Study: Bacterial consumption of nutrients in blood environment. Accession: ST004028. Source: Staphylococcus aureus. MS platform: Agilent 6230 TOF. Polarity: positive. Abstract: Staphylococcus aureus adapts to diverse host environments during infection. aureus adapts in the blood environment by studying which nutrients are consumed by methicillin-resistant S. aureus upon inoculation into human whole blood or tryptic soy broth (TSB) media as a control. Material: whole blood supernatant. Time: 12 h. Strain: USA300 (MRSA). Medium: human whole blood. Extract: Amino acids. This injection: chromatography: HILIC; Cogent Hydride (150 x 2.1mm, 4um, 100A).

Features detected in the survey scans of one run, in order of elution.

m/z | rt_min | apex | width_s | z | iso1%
399.115 | 1.79 | 3.2e4 | 6 | - | -
538.330 | 1.79 | 2.7e4 | 6 | 1 | 32
438.371 | 1.79 | 1.9e4 | 6 | - | -
565.567 | 1.79 | 1.3e4 | 10 | 1 | 44
556.266 | 1.79 | 1.0e4 | 6 | - | -
528.402 | 1.79 | 7.4e3 | 4 | - | -
466.104 | 1.81 | 3.8e4 | 4 | - | -
537.532 | 1.81 | 3.1e4 | 10 | 1 | 42
468.100 | 1.81 | 2.3e4 | 4 | - | -
496.297 | 1.81 | 1.9e4 | 9 | 1 | 37
585.271 | 1.81 | 1.8e4 | 216 | - | -
532.389 | 1.81 | 1.3e4 | 4 | - | -
568.291 | 1.81 | 1.2e4 | 5 | - | -
777.347 | 1.81 | 1.1e4 | 15 | - | -
429.313 | 1.81 | 1.1e4 | 4 | - | -
357.164 | 1.81 | 9.6e3 | 23 | - | -
441.126 | 1.81 | 7.6e3 | 5 | - | -
764.522 | 1.81 | 6.7e3 | 9 | - | -
443.327 | 1.82 | 2.6e4 | 4 | 1 | 31
516.239 | 1.82 | 1.6e4 | 6 | - | -
490.314 | 1.82 | 1.3e4 | 10 | - | -
430.237 | 1.82 | 1.2e4 | 6 | - | -
587.277 | 1.82 | 1.1e4 | 215 | - | -
369.236 | 1.82 | 9.1e3 | 17 | - | -
629.292 | 1.82 | 8.1e3 | 23 | - | -
457.342 | 1.82 | 7.6e3 | 6 | - | -
527.210 | 1.82 | 7.5e3 | 5 | - | -
472.100 | 1.82 | 6.9e3 | 4 | - | -
570.453 | 1.84 | 1.0e4 | 9 | - | -
411.176 | 1.86 | 2.6e4 | 6 | - | -
614.131 | 1.86 | 2.2e4 | 29 | 1 | 29
592.115 | 1.86 | 1.8e4 | 6 | - | -
766.530 | 1.86 | 6.8e3 | 11 | - | -
377.326 | 1.87 | 2.5e4 | 5 | - | -
354.224 | 1.87 | 2.0e4 | 5 | - | -
482.405 | 1.87 | 1.1e4 | 5 | - | -
849.289 | 1.87 | 1.1e4 | 9 | - | -
526.431 | 1.87 | 1.1e4 | 5 | - | -
871.265 | 1.87 | 1.0e4 | 10 | - | -
924.015 | 1.87 | 7.8e3 | 212 | - | -
524.381 | 1.87 | 7.4e3 | 5 | - | -
426.359 | 1.87 | 7.2e3 | 5 | - | -
854.310 | 1.87 | 7.0e3 | 24 | - | -
519.333 | 1.89 | 3.5e4 | 10 | 1 | 52
163.087 | 1.89 | 3.4e4 | 6 | - | -
417.050 | 1.89 | 3.2e4 | 5 | - | -
57.018 | 1.89 | 3.1e4 | 5 | - | -
77.076 | 1.89 | 3.0e4 | 5 | - | -
394.353 | 1.89 | 2.7e4 | 5 | 1 | 26
489.207 | 1.89 | 2.4e4 | 10 | - | -
256.086 | 1.89 | 2.0e4 | 5 | - | -
553.182 | 1.89 | 1.7e4 | 7 | - | -
399.307 | 1.89 | 1.5e4 | 5 | - | -
487.358 | 1.89 | 1.4e4 | 6 | - | -
724.503 | 1.89 | 8.4e3 | 17 | - | -
380.338 | 1.89 | 8.0e3 | 5 | - | -
255.158 | 1.89 | 6.8e3 | 9 | - | -
217.094 | 1.91 | 4.1e4 | 6 | - | -
415.044 | 1.91 | 4.0e4 | 5 | 1 | 22
296.022 | 1.91 | 4.0e4 | 5 | - | -
471.107 | 1.91 | 3.9e4 | 5 | 1 | 26
410.049 | 1.91 | 3.7e4 | 5 | - | -
356.145 | 1.91 | 3.6e4 | 5 | - | -
172.122 | 1.91 | 3.5e4 | 5 | - | -
89.061 | 1.91 | 3.1e4 | 5 | - | -
115.120 | 1.91 | 2.7e4 | 5 | - | -
349.141 | 1.91 | 2.6e4 | 5 | - | -
657.273 | 1.91 | 2.6e4 | 27 | 1 | 31
408.177 | 1.91 | 2.4e4 | 5 | - | -
171.042 | 1.91 | 2.2e4 | 5 | - | -
352.115 | 1.91 | 2.2e4 | 5 | - | -
412.045 | 1.91 | 2.2e4 | 5 | 1 | 21
144.980 | 1.91 | 1.9e4 | 5 | - | -
674.231 | 1.91 | 1.7e4 | 11 | 1 | 34
104.069 | 1.91 | 1.6e4 | 5 | - | -
112.997 | 1.91 | 1.5e4 | 5 | - | -
146.069 | 1.91 | 1.5e4 | 5 | - | -
124.084 | 1.91 | 1.4e4 | 5 | - | -
421.352 | 1.91 | 1.2e4 | 5 | - | -
73.065 | 1.91 | 1.2e4 | 5 | - | -
531.393 | 1.91 | 1.1e4 | 5 | - | -
124.038 | 1.91 | 1.1e4 | 5 | - | -
363.311 | 1.91 | 1.0e4 | 5 | - | -
218.110 | 1.91 | 9.7e3 | 5 | - | -
379.192 | 1.91 | 9.7e3 | 5 | - | -
216.194 | 1.91 | 9.0e3 | 5 | - | -
97.003 | 1.91 | 8.7e3 | 5 | - | -
515.415 | 1.91 | 8.4e3 | 5 | - | -
740.524 | 1.91 | 8.1e3 | 10 | 1 | 57
360.978 | 1.91 | 8.1e3 | 5 | - | -
280.263 | 1.91 | 7.8e3 | 5 | - | -
412.182 | 1.91 | 7.6e3 | 5 | - | -
444.338 | 1.91 | 7.5e3 | 5 | - | -
57.068 | 1.91 | 7.3e3 | 5 | - | -
284.296 | 1.91 | 6.8e3 | 5 | - | -
140.009 | 1.92 | 3.8e4 | 5 | - | -
81.029 | 1.92 | 3.8e4 | 5 | - | -
75.090 | 1.92 | 2.5e4 | 8 | - | -
278.212 | 1.92 | 2.3e4 | 5 | - | -
297.060 | 1.92 | 2.0e4 | 5 | - | -
358.982 | 1.92 | 1.2e4 | 5 | - | -
909.417 | 1.92 | 1.1e4 | 10 | - | -
146.979 | 1.92 | 9.5e3 | 5 | - | -
371.200 | 1.92 | 9.0e3 | 7 | - | -
176.140 | 1.92 | 8.2e3 | 5 | - | -
209.149 | 1.92 | 7.0e3 | 5 | - | -
493.174 | 1.94 | 7.5e3 | 19 | - | -
454.120 | 1.96 | 8.8e3 | 9 | - | -
679.255 | 1.96 | 6.7e3 | 25 | - | -
519.328 | 1.97 | 3.4e4 | 6 | - | -
352.105 | 1.97 | 1.9e4 | 6 | - | -
350.317 | 1.97 | 1.4e4 | 6 | - | -
458.374 | 1.97 | 1.2e4 | 11 | - | -
460.322 | 1.97 | 1.2e4 | 7 | - | -
284.154 | 1.97 | 1.0e4 | 6 | - | -
146.968 | 1.97 | 9.2e3 | 6 | - | -
226.169 | 1.97 | 7.0e3 | 6 | - | -
186.210 | 1.99 | 4.0e4 | 6 | - | -
294.198 | 1.99 | 3.3e4 | 6 | 1 | 24
135.096 | 1.99 | 3.2e4 | 6 | - | -
199.096 | 1.99 | 2.7e4 | 6 | - | -
276.127 | 1.99 | 2.4e4 | 6 | - | -
172.108 | 1.99 | 2.4e4 | 6 | - | -
384.339 | 1.99 | 2.3e4 | 6 | - | -
489.203 | 1.99 | 2.3e4 | 6 | - | -
537.529 | 1.99 | 2.2e4 | 6 | 1 | 38
394.344 | 1.99 | 2.2e4 | 6 | - | -
328.275 | 1.99 | 1.7e4 | 6 | - | -
427.197 | 1.99 | 1.6e4 | 8 | - | -
448.245 | 1.99 | 1.6e4 | 6 | - | -
516.237 | 1.99 | 1.5e4 | 6 | - | -
78.076 | 1.99 | 1.4e4 | 6 | - | -
616.132 | 1.99 | 1.4e4 | 35 | - | -
322.173 | 1.99 | 1.3e4 | 6 | - | -
723.487 | 1.99 | 1.2e4 | 20 | - | -
398.365 | 1.99 | 1.1e4 | 7 | - | -
206.128 | 1.99 | 7.6e3 | 6 | - | -
336.309 | 1.99 | 6.8e3 | 6 | - | -
546.281 | 2.01 | 1.5e4 | 6 | - | -
670.199 | 2.01 | 1.5e4 | 34 | 1 | 31
134.105 | 2.02 | 4.0e4 | 6 | - | -
143.083 | 2.02 | 3.8e4 | 6 | - | -
57.010 | 2.02 | 3.0e4 | 6 | - | -
411.172 | 2.02 | 2.8e4 | 6 | 1 | 27
262.169 | 2.02 | 2.5e4 | 6 | 1 | 25
153.055 | 2.02 | 2.3e4 | 6 | - | -
399.239 | 2.02 | 1.4e4 | 6 | - | -
624.330 | 2.02 | 1.1e4 | 6 | - | -
305.156 | 2.02 | 1.1e4 | 6 | - | -
394.235 | 2.02 | 1.0e4 | 6 | - | -
518.253 | 2.02 | 8.6e3 | 7 | - | -
565.565 | 2.02 | 8.4e3 | 6 | - | -
441.124 | 2.02 | 7.7e3 | 6 | - | -
380.328 | 2.02 | 7.4e3 | 6 | - | -
283.271 | 2.02 | 6.7e3 | 6 | - | -
235.012 | 2.04 | 4.0e4 | 5 | - | -
63.033 | 2.04 | 3.1e4 | 6 | - | -
163.081 | 2.04 | 2.7e4 | 5 | - | -
443.327 | 2.04 | 2.6e4 | 6 | 1 | 29
174.044 | 2.04 | 2.2e4 | 6 | - | -
144.970 | 2.04 | 1.9e4 | 6 | - | -
399.297 | 2.04 | 1.7e4 | 6 | - | -
194.104 | 2.04 | 1.1e4 | 6 | - | -
538.329 | 2.04 | 1.1e4 | 6 | - | -
591.245 | 2.04 | 8.6e3 | 5 | - | -
292.124 | 2.04 | 8.0e3 | 6 | - | -
457.340 | 2.04 | 8.0e3 | 6 | - | -
108.071 | 2.04 | 7.7e3 | 6 | - | -
524.291 | 2.04 | 7.5e3 | 13 | - | -
227.164 | 2.04 | 7.2e3 | 5 | - | -
490.311 | 2.06 | 9.0e3 | 9 | - | -
295.069 | 2.09 | 3.2e4 | 7 | - | -
104.071 | 2.09 | 1.5e4 | 15 | - | -
492.191 | 2.09 | 1.3e4 | 5 | - | -
523.200 | 2.09 | 7.0e3 | 6 | - | -
108.083 | 2.09 | 6.7e3 | 21 | - | -
266.200 | 2.11 | 3.4e4 | 5 | - | -
356.069 | 2.11 | 2.8e4 | 15 | - | -
210.136 | 2.11 | 2.6e4 | 5 | - | -
212.149 | 2.11 | 1.3e4 | 4 | - | -
264.137 | 2.11 | 8.3e3 | 4 | - | -
372.253 | 2.11 | 7.3e3 | 8 | - | -
201.160 | 2.12 | 7.4e3 | 6 | - | -
214.254 | 2.12 | 6.9e3 | 33 | - | -
123.089 | 2.14 | 3.0e4 | 6 | - | -
553.103 | 2.14 | 1.0e4 | 8 | - | -
236.119 | 2.16 | 2.3e4 | 7 | - | -
271.098 | 2.16 | 1.9e4 | 9 | - | -
394.152 | 2.16 | 1.5e4 | 20 | - | -
592.118 | 2.16 | 1.3e4 | 12 | - | -
257.110 | 2.17 | 1.2e4 | 10 | - | -
239.077 | 2.17 | 8.5e3 | 12 | - | -
56.049 | 2.17 | 6.9e3 | 4 | - | -
296.026 | 2.19 | 3.0e4 | 9 | - | -
256.089 | 2.19 | 2.1e4 | 10 | - | -
236.006 | 2.19 | 1.3e4 | 11 | - | -
261.055 | 2.19 | 1.2e4 | 13 | - | -
455.148 | 2.19 | 1.2e4 | 8 | - | -
408.182 | 2.19 | 1.1e4 | 11 | - | -
352.120 | 2.19 | 1.1e4 | 6 | - | -
387.159 | 2.19 | 9.0e3 | 15 | - | -
174.131 | 2.19 | 8.8e3 | 6 | - | -
353.990 | 2.19 | 8.8e3 | 14 | - | -
400.324 | 2.19 | 8.1e3 | 5 | - | -
188.130 | 2.19 | 7.9e3 | 6 | - | -
136.118 | 2.19 | 7.1e3 | 20 | - | -
260.169 | 2.19 | 6.9e3 | 71 | - | -
282.150 | 2.19 | 6.9e3 | 5 | - | -
172.122 | 2.21 | 3.4e4 | 14 | - | -
417.045 | 2.21 | 3.2e4 | 197 | 1 | 21
203.070 | 2.21 | 2.9e4 | 10 | - | -
258.109 | 2.21 | 2.8e4 | 7 | - | -
162.142 | 2.21 | 1.9e4 | 7 | - | -
220.027 | 2.21 | 1.9e4 | 13 | - | -
187.042 | 2.21 | 1.5e4 | 12 | - | -
161.132 | 2.21 | 1.2e4 | 12 | - | -
244.093 | 2.21 | 1.0e4 | 11 | - | -
169.099 | 2.21 | 9.8e3 | 8 | - | -
558.378 | 2.21 | 9.5e3 | 4 | - | -
55.051 | 2.21 | 9.3e3 | 14 | - | -
558.077 | 2.21 | 6.9e3 | 12 | - | -
410.052 | 2.22 | 3.9e4 | 106 | - | -
217.092 | 2.22 | 3.8e4 | 24 | - | -
297.063 | 2.22 | 3.4e4 | 9 | 1 | 16
112.999 | 2.22 | 3.4e4 | 31 | - | -
200.066 | 2.22 | 3.3e4 | 12 | - | -
269.102 | 2.22 | 3.1e4 | 14 | 1 | 23
145.025 | 2.22 | 2.9e4 | 12 | - | -
181.041 | 2.22 | 2.6e4 | 10 | - | -
412.048 | 2.22 | 2.3e4 | 107 | - | -
186.059 | 2.22 | 2.1e4 | 15 | - | -
173.058 | 2.22 | 2.1e4 | 10 | - | -
358.984 | 2.22 | 1.4e4 | 184 | - | -
80.973 | 2.22 | 1.3e4 | 12 | - | -
348.148 | 2.22 | 1.1e4 | 7 | - | -
145.098 | 2.22 | 1.0e4 | 7 | - | -
222.104 | 2.22 | 8.1e3 | 5 | - | -
693.317 | 2.22 | 8.0e3 | 7 | - | -
204.091 | 2.22 | 6.9e3 | 7 | - | -
153.103 | 2.24 | 2.1e4 | 8 | - | -
185.095 | 2.24 | 2.0e4 | 13 | - | -
427.221 | 2.24 | 1.5e4 | 12 | 1 | 33
458.381 | 2.24 | 1.3e4 | 31 | - | -
322.191 | 2.24 | 1.3e4 | 160 | - | -
794.324 | 2.24 | 1.1e4 | 205 | - | -
216.088 | 2.24 | 8.4e3 | 8 | - | -
319.238 | 2.24 | 8.0e3 | 19 | - | -
470.110 | 2.24 | 7.5e3 | 17 | - | -
597.293 | 2.26 | 2.2e4 | 10 | - | -
599.404 | 2.26 | 1.9e4 | 14 | - | -
594.251 | 2.26 | 1.2e4 | 10 | - | -
518.262 | 2.26 | 8.2e3 | 10 | - | -
393.216 | 2.27 | 1.1e4 | 22 | - | -
419.195 | 2.27 | 9.7e3 | 8 | - | -
540.323 | 2.27 | 8.2e3 | 26 | - | -
533.252 | 2.29 | 3.2e4 | 7 | 1 | 35
482.280 | 2.29 | 2.4e4 | 10 | - | -
235.025 | 2.31 | 3.2e4 | 20 | - | -
474.377 | 2.31 | 1.3e4 | 19 | - | -
300.208 | 2.31 | 1.1e4 | 10 | - | -
400.328 | 2.31 | 9.5e3 | 13 | - | -
380.136 | 2.31 | 9.0e3 | 8 | - | -
651.450 | 2.31 | 7.8e3 | 21 | - | -
572.281 | 2.31 | 7.5e3 | 9 | - | -
296.135 | 2.31 | 7.5e3 | 20 | - | -
399.127 | 2.32 | 3.3e4 | 196 | - | -
175.004 | 2.32 | 2.4e4 | 12 | - | -
311.045 | 2.32 | 1.4e4 | 9 | - | -
523.203 | 2.32 | 9.6e3 | 8 | - | -
372.259 | 2.32 | 9.3e3 | 11 | - | -
520.383 | 2.34 | 1.8e4 | 8 | 1 | 39
522.369 | 2.34 | 1.1e4 | 13 | 1 | 37
219.108 | 2.34 | 8.6e3 | 5 | - | -
182.112 | 2.34 | 7.9e3 | 6 | - | -
553.302 | 2.36 | 1.6e4 | 24 | 1 | 37
284.047 | 2.36 | 1.3e4 | 7 | - | -
393.157 | 2.36 | 1.2e4 | 5 | - | -
490.269 | 2.36 | 8.3e3 | 8 | - | -
200.100 | 2.37 | 1.6e4 | 8 | - | -
483.292 | 2.37 | 8.3e3 | 7 | - | -
512.099 | 2.39 | 2.4e4 | 4 | - | -
507.037 | 2.39 | 1.4e4 | 6 | - | -
534.077 | 2.39 | 1.1e4 | 4 | - | -
637.113 | 2.39 | 1.0e4 | 4 | - | -
295.216 | 2.39 | 7.5e3 | 19 | - | -
387.079 | 2.39 | 7.2e3 | 4 | - | -
245.119 | 2.39 | 7.2e3 | 8 | - | -
339.209 | 2.39 | 7.2e3 | 24 | - | -
257.116 | 2.41 | 2.0e4 | 10 | - | -
323.063 | 2.41 | 1.5e4 | 11 | - | -
408.356 | 2.41 | 8.3e3 | 14 | - | -
224.001 | 2.42 | 4.1e4 | 9 | - | -
376.056 | 2.42 | 1.9e4 | 7 | - | -
173.067 | 2.42 | 1.6e4 | 8 | - | -
523.052 | 2.42 | 1.2e4 | 7 | - | -
501.071 | 2.42 | 1.2e4 | 5 | - | -
189.034 | 2.42 | 1.2e4 | 9 | - | -
128.019 | 2.42 | 9.5e3 | 9 | - | -
773.081 | 2.42 | 9.1e3 | 4 | - | -
225.097 | 2.42 | 8.8e3 | 6 | - | -
474.031 | 2.42 | 6.7e3 | 4 | - | -
148.129 | 2.44 | 4.2e4 | 102 | - | -
186.068 | 2.44 | 2.1e4 | 5 | - | -
200.069 | 2.44 | 1.9e4 | 8 | - | -
398.038 | 2.44 | 1.1e4 | 6 | - | -
163.979 | 2.44 | 1.0e4 | 9 | - | -
371.000 | 2.44 | 9.2e3 | 6 | - | -
273.022 | 2.44 | 8.6e3 | 6 | - | -
208.076 | 2.44 | 8.2e3 | 7 | - | -
259.190 | 2.44 | 7.2e3 | 15 | - | -
227.178 | 2.46 | 3.7e4 | 10 | - | -
284.297 | 2.46 | 1.5e4 | 101 | - | -
462.215 | 2.46 | 1.1e4 | 142 | - | -
387.156 | 2.46 | 9.4e3 | 13 | - | -
369.253 | 2.46 | 9.1e3 | 51 | - | -
166.102 | 2.46 | 7.4e3 | 17 | - | -
501.376 | 2.46 | 6.8e3 | 30 | - | -
258.112 | 2.47 | 1.8e4 | 11 | - | -
145.099 | 2.47 | 1.3e4 | 10 | - | -
464.320 | 2.47 | 1.2e4 | 17 | - | -
144.119 | 2.47 | 1.0e4 | 19 | - | -
470.105 | 2.47 | 8.8e3 | 9 | - | -
71.050 | 2.47 | 7.6e3 | 78 | - | -
518.345 | 2.47 | 7.6e3 | 8 | - | -
337.127 | 2.47 | 7.5e3 | 5 | - | -
245.984 | 2.47 | 6.8e3 | 8 | - | -
116.069 | 2.49 | 3.0e4 | 65 | - | -
83.060 | 2.49 | 2.5e4 | 118 | - | -
644.559 | 2.49 | 1.2e4 | 47 | 1 | 45
416.049 | 2.49 | 1.1e4 | 186 | - | -
222.104 | 2.49 | 1.0e4 | 15 | - | -
187.047 | 2.49 | 1.0e4 | 23 | - | -
411.056 | 2.49 | 8.9e3 | 105 | - | -
359.107 | 2.49 | 8.2e3 | 5 | - | -
471.214 | 2.49 | 7.4e3 | 32 | - | -
140.077 | 2.49 | 6.8e3 | 20 | - | -
107.104 | 2.51 | 2.9e4 | 92 | - | -
218.158 | 2.51 | 1.7e4 | 32 | - | -
391.288 | 2.51 | 1.7e4 | 76 | - | -
135.109 | 2.51 | 1.6e4 | 81 | - | -
149.117 | 2.51 | 1.4e4 | 80 | - | -
497.211 | 2.51 | 9.7e3 | 13 | - | -
882.350 | 2.51 | 7.0e3 | 20 | - | -
597.292 | 2.52 | 2.9e4 | 11 | 1 | 39
131.108 | 2.52 | 2.6e4 | 103 | - | -
130.090 | 2.52 | 2.5e4 | 101 | - | -
185.095 | 2.52 | 2.0e4 | 8 | - | -
256.268 | 2.52 | 1.6e4 | 99 | - | -
206.140 | 2.52 | 9.7e3 | 61 | - | -
205.095 | 2.52 | 8.4e3 | 18 | - | -
270.110 | 2.52 | 8.1e3 | 59 | - | -
660.313 | 2.52 | 7.2e3 | 92 | - | -
305.165 | 2.54 | 2.6e4 | 32 | - | -
162.144 | 2.54 | 2.5e4 | 77 | - | -
216.197 | 2.54 | 2.1e4 | 84 | - | -
181.042 | 2.54 | 1.8e4 | 29 | - | -
319.241 | 2.54 | 9.9e3 | 67 | - | -
783.497 | 2.54 | 7.6e3 | 132 | - | -
384.351 | 2.56 | 3.1e4 | 104 | - | -
438.301 | 2.56 | 2.5e4 | 13 | 1 | 27
300.207 | 2.56 | 1.1e4 | 174 | - | -
174.139 | 2.56 | 8.5e3 | 8 | - | -
518.351 | 2.56 | 8.5e3 | 7 | - | -
619.273 | 2.56 | 8.2e3 | 8 | - | -
501.369 | 2.56 | 7.0e3 | 11 | - | -
73.068 | 2.57 | 2.8e4 | 119 | - | -
114.091 | 2.57 | 2.8e4 | 103 | - | -
103.089 | 2.57 | 2.2e4 | 96 | - | -
349.167 | 2.57 | 1.9e4 | 7 | - | -
531.392 | 2.57 | 1.7e4 | 187 | - | -
593.262 | 2.57 | 1.4e4 | 7 | - | -
515.417 | 2.57 | 1.0e4 | 69 | - | -
718.352 | 2.57 | 9.8e3 | 103 | - | -
664.445 | 2.57 | 8.1e3 | 12 | - | -
70.065 | 2.57 | 8.0e3 | 113 | - | -
459.327 | 2.57 | 7.9e3 | 17 | - | -
460.315 | 2.57 | 7.5e3 | 22 | - | -
571.276 | 2.59 | 2.8e4 | 12 | 1 | 33
173.072 | 2.59 | 1.9e4 | 23 | - | -
279.163 | 2.59 | 1.8e4 | 89 | - | -
365.170 | 2.59 | 1.4e4 | 60 | - | -
520.343 | 2.59 | 1.2e4 | 40 | - | -
115.087 | 2.59 | 1.0e4 | 77 | - | -
173.124 | 2.59 | 1.0e4 | 13 | - | -
400.135 | 2.59 | 8.3e3 | 94 | - | -
381.201 | 2.59 | 8.1e3 | 31 | - | -
230.175 | 2.59 | 7.2e3 | 10 | - | -
194.055 | 2.59 | 6.8e3 | 10 | - | -
753.379 | 2.59 | 6.7e3 | 6 | - | -
482.402 | 2.61 | 2.7e4 | 43 | - | -
202.087 | 2.61 | 1.5e4 | 7 | - | -
1084.466 | 2.61 | 1.4e4 | 1023 | - | -
603.232 | 2.61 | 1.2e4 | 34 | - | -
488.361 | 2.61 | 7.5e3 | 33 | - | -
152.074 | 2.61 | 7.1e3 | 28 | - | -
596.277 | 2.61 | 7.0e3 | 23 | - | -
226.121 | 2.62 | 2.0e4 | 11 | - | -
228.200 | 2.62 | 2.0e4 | 112 | - | -
230.117 | 2.62 | 1.8e4 | 11 | - | -
400.319 | 2.62 | 1.1e4 | 29 | - | -
